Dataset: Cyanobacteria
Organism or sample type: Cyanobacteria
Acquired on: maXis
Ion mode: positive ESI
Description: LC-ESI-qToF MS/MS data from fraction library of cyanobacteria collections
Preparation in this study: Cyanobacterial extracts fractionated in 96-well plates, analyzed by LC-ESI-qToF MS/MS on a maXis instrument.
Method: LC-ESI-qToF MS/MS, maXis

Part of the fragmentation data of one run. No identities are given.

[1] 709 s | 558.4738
110.880:30 111.113:37 160.888:28 217.085:31 270.280:33 276.274:30 284.103:29 316.839:28 351.161:31 441.417:29 506.728:33 555.834:29 556.460:100 556.544:41

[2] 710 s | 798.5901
136.112:71 226.948:76 263.158:49 363.182:47 404.977:46 430.919:45 495.304:65 511.267:100 521.296:85 559.496:65 658.578:66 794.563:53 795.558:63 796.620:52

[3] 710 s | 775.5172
183.064:7 185.044:6 239.236:7 240.240:7 243.090:6 313.274:17 314.285:7 497.308:100 498.312:35 499.308:7 519.294:49 520.294:26 523.597:6 614.573:12

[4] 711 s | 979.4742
158.964:15 258.183:15 497.307:34 519.301:14 537.307:16 775.530:100 776.532:64 777.529:21 778.547:13 797.505:14 844.501:14 933.480:18 934.558:15 935.501:20

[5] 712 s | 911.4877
228.951:5 239.234:6 421.826:5 497.308:11 498.305:6 523.592:5 566.888:5 727.524:6 775.535:100 776.533:44 777.528:21 778.545:5 908.658:5 909.639:5

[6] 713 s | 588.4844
161.131:11 261.223:17 313.274:34 314.276:13 317.207:11 335.260:20 435.711:13 451.409:11 455.257:13 537.242:11 568.531:21 573.489:14 585.498:16 586.480:100

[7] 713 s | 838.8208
144.933:8 158.960:13 226.953:49 260.119:8 294.939:10 362.928:8 430.919:16 497.308:14 566.889:18 634.873:10 702.878:13 775.533:100 776.530:36 797.504:11

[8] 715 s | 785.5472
122.097:100 158.962:30 205.117:25 226.954:57 284.161:25 318.184:25 541.433:30 542.439:31 583.875:40 600.521:25 685.442:26 782.596:33 783.593:30 783.734:32

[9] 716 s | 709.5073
466.551:37 494.566:48 495.258:77 496.274:32 551.328:72 552.334:84 572.498:38 607.388:45 607.435:36 663.456:100 664.462:50 705.484:36 706.605:33 706.811:42

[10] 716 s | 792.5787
158.969:37 226.950:57 243.089:43 485.438:34 495.297:100 496.283:46 522.596:63 528.256:34 559.552:35 657.547:40 744.595:46 789.616:42 790.565:38 790.677:34

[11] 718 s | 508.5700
226.955:57 235.937:31 236.240:66 251.255:27 254.277:27 256.313:29 264.269:100 268.254:29 311.325:30 492.368:29 492.477:45 494.419:28 505.397:28 506.556:36

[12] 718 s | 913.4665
158.965:25 226.952:51 299.196:15 455.305:14 495.289:14 709.520:100 710.521:31 711.524:19 731.507:17 775.534:30 776.525:24 777.521:14 867.477:23 868.516:12

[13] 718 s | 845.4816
497.296:6 519.309:4 709.519:100 710.522:49 711.526:9 712.513:4 775.532:17 776.532:8 777.542:5 778.531:4 843.541:6 843.626:4

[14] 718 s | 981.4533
226.952:18 272.975:7 294.938:10 313.270:7 319.223:9 430.912:9 699.398:7 709.521:100 710.519:46 711.527:17 775.534:13 776.530:7 935.444:7 936.471:8

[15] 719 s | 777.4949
313.267:5 455.288:5 495.293:5 497.308:15 498.313:6 519.289:7 520.294:5 523.592:6 709.521:100 710.527:50 711.530:9 731.501:7 775.532:57

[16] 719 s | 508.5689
236.234:70 240.267:59 242.149:53 255.284:52 256.265:51 259.948:53 264.267:79 284.296:58 340.394:52 363.288:58 385.358:53 399.802:53 492.479:100 506.304:61

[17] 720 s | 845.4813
182.190:5 185.041:5 268.991:5 709.521:100 709.634:6 709.922:6 710.527:47 710.626:5 711.528:15 775.533:25 776.531:13 777.531:7 841.705:5 843.674:5

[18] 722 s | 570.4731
158.966:22 226.950:100 227.958:23 265.266:25 362.926:72 364.926:23 430.911:63 531.498:28 548.496:39 549.503:58 567.628:25 568.372:20 568.536:34 568.635:29

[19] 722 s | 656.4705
140.105:9 158.965:13 211.101:9 372.266:11 495.586:9 554.691:10 573.852:11 586.486:12 588.499:100 588.626:11 589.498:26 590.503:13 635.458:10 654.672:10

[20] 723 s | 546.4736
107.965:95 158.963:72 189.010:83 264.267:78 274.247:78 277.805:81 364.413:74 365.074:72 407.139:97 455.130:98 461.850:84 463.280:76 512.475:79 544.541:100

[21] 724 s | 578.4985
146.117:70 160.972:80 206.122:68 230.255:72 254.253:68 254.284:92 262.245:68 277.175:72 282.314:89 489.547:82 492.549:73 536.527:70 560.540:100 576.883:70

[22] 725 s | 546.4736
106.089:23 226.950:35 261.246:28 279.040:21 309.271:23 343.121:22 393.938:23 492.664:26 507.279:20 543.129:31 543.323:20 543.388:27 544.465:26 544.537:100

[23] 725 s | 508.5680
102.053:25 252.272:25 256.265:88 256.300:32 264.271:100 278.281:27 284.295:55 285.300:52 327.041:31 355.136:26 431.372:25 505.308:30 506.537:30 506.555:32

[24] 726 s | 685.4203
139.181:53 494.561:46 517.343:50 546.483:100 547.494:66 548.479:60 569.501:52 614.480:54 621.413:49 635.613:86 665.455:75 665.655:50 682.485:53 683.487:54

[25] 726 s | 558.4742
121.095:19 156.065:20 158.965:17 164.840:17 226.956:16 282.280:21 376.756:16 491.186:16 518.190:16 538.521:55 539.522:17 556.143:18 556.491:22 556.529:100

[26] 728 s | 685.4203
243.120:75 247.152:84 252.734:75 352.893:100 362.928:77 422.276:82 495.819:89 504.888:86 599.856:77 616.871:77 619.439:74 636.330:91 651.542:77 683.507:86

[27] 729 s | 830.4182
158.964:27 226.952:100 227.955:11 263.135:10 293.864:10 294.937:71 295.946:10 337.160:9 421.234:9 557.134:9 558.491:43 559.492:30 826.741:9 828.546:10

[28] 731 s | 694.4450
209.210:9 226.953:11 275.887:10 279.153:9 312.313:9 326.293:9 387.240:9 390.148:9 558.485:100 559.488:39 560.492:13 648.458:9 690.797:15 691.455:30

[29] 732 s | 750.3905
226.953:6 693.351:7 709.381:100 710.385:48 711.382:57 712.385:22 713.388:5

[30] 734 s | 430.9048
158.078:9 158.965:40 220.178:8 226.952:100 227.953:8 228.952:13 243.937:10 294.933:9 295.946:10 360.324:8 363.186:8 395.263:8 428.308:8 429.310:8

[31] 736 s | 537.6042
107.085:8 158.965:14 250.250:11 256.264:10 262.254:100 263.255:15 280.262:11 419.198:9 500.488:9 504.334:8 518.492:57 519.500:30 520.499:9 534.506:9

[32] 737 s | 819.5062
158.959:14 226.953:19 281.065:13 306.187:10 497.306:28 498.292:14 523.598:13 750.586:25 751.532:100 752.537:56 753.535:25 772.559:16 782.526:12 817.636:14

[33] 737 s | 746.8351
495.293:7 497.311:11 693.341:8 709.379:100 710.383:33 711.378:16 746.844:5

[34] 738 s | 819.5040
226.952:8 299.072:5 313.273:5 495.292:12 497.306:5 498.311:8 750.578:9 751.534:100 752.535:57 753.540:19 773.502:5 817.585:5 819.501:7

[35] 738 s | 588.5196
252.277:76 264.280:67 287.320:100 292.232:71 339.273:76 340.105:68 357.128:76 365.176:64 388.865:70 429.193:79 519.374:64 574.567:74 585.500:77 586.490:99

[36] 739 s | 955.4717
158.966:7 226.951:25 301.201:7 431.000:8 495.290:8 497.307:8 537.303:7 751.534:100 752.536:27 753.542:11 773.536:12 909.494:20 910.485:9 953.824:9

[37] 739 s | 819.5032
203.063:4 294.940:6 495.296:18 496.294:6 497.306:12 498.300:5 751.533:100 751.643:4 752.542:57 753.543:13 754.539:6 773.526:5 817.474:6 817.606:6

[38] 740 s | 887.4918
158.963:9 226.953:10 362.927:9 393.276:6 484.934:7 495.303:10 497.306:14 522.599:10 643.415:7 751.533:100 752.538:33 753.539:20 754.528:8 885.666:7

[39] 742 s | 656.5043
123.086:10 268.975:10 281.045:10 283.268:10 285.245:11 415.417:10 430.368:10 588.535:100 589.534:67 590.540:21 591.380:11 591.506:10 592.561:10 654.682:11

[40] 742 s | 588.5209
135.000:57 313.150:54 350.034:53 375.277:54 468.360:62 502.037:71 504.297:60 518.324:61 541.256:65 557.701:66 568.545:63 579.762:62 585.500:94 586.506:100

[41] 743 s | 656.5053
150.086:12 252.872:14 313.146:13 362.915:11 368.396:10 380.236:10 456.857:10 496.847:10 586.522:17 588.530:100 589.535:56 590.542:29 591.524:13 654.579:10

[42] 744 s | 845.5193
226.947:24 282.060:12 362.924:12 495.548:12 560.243:12 588.534:16 709.512:14 755.412:12 777.546:100 778.539:41 779.554:22 781.591:13 800.538:11 843.687:17

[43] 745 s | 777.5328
185.047:8 203.052:9 226.950:12 313.272:24 495.293:12 497.307:100 498.309:33 521.306:45 522.313:17 522.600:23 523.332:13 523.600:11 774.873:13 775.545:11

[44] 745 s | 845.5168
467.422:6 497.306:9 498.309:10 522.305:6 537.298:7 561.309:6 585.456:7 590.543:6 777.546:100 778.547:51 779.553:14 780.546:6 780.586:7 845.520:10

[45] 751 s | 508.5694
116.102:4 176.930:4 226.945:5 254.269:4 256.257:4 282.268:4 282.305:6 326.869:4 354.361:4 410.716:4 469.791:6 505.294:5 506.260:4 508.570:100
